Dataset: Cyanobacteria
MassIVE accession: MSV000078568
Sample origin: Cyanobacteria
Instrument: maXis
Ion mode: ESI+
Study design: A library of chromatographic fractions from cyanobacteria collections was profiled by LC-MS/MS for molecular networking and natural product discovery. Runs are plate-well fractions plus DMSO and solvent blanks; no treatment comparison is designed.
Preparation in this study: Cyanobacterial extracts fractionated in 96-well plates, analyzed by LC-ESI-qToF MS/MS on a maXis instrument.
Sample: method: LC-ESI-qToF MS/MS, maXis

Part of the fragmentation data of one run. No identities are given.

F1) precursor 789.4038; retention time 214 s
Major (> 10 %):
559.250,560.256
Minor (≤ 10 %):
137.016,378.258,422.257,497.265,560.834,561.255,605.749,785.384

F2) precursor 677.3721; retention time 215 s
Major (> 10 %):
515.315,677.370
Minor (≤ 10 %):
274.960,319.107,347.084,365.102,389.209,431.182,515.493,675.357

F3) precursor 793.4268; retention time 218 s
Major (> 10 %):
226.948,384.699,581.313,680.379,724.977,791.403,793.428
Minor (≤ 10 %):
201.135,249.151,751.280

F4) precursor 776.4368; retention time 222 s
Major (> 10 %):
776.440
Minor (≤ 10 %):
156.091,187.122,407.180,420.349,437.179,458.311,472.328,559.252,696.901

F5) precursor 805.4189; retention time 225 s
Major (> 10 %):
805.418
Minor (≤ 10 %):
226.953,492.700,497.312,625.084,643.366,659.353,660.367,761.245,780.213

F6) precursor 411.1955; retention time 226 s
Major (> 10 %):
347.170,411.194
Minor (≤ 10 %):
133.063,156.036,168.038,249.166,299.129,335.117,365.272,397.241

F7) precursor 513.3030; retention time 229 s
Major (> 10 %):
338.277,495.333,513.305
Minor (≤ 10 %):
251.099,289.272,315.283,387.809,414.008,420.455,505.752

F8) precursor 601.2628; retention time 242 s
Major (> 10 %):
601.261
Minor (≤ 10 %):
198.962,270.990,272.980,367.985,371.157,464.227,543.023,563.293,599.362

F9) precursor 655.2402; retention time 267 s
Major (> 10 %):
568.229,655.238
Minor (≤ 10 %):
255.111,491.150,505.219,523.192,540.237,553.219,554.211,569.252

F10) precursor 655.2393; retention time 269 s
Major (> 10 %):
568.236,655.240
Minor (≤ 10 %):
523.193,524.244,539.226,551.227,552.236,553.206,554.209,595.217

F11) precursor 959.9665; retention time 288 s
Major (> 10 %):
273.147,959.971
Minor (≤ 10 %):
208.165,333.280,697.873,750.694,832.680,861.480,875.781,910.421

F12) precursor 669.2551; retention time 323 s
Major (> 10 %):
568.230,669.254
Minor (≤ 10 %):
510.234,524.214,524.263,533.210,539.236,540.230,569.243,595.221
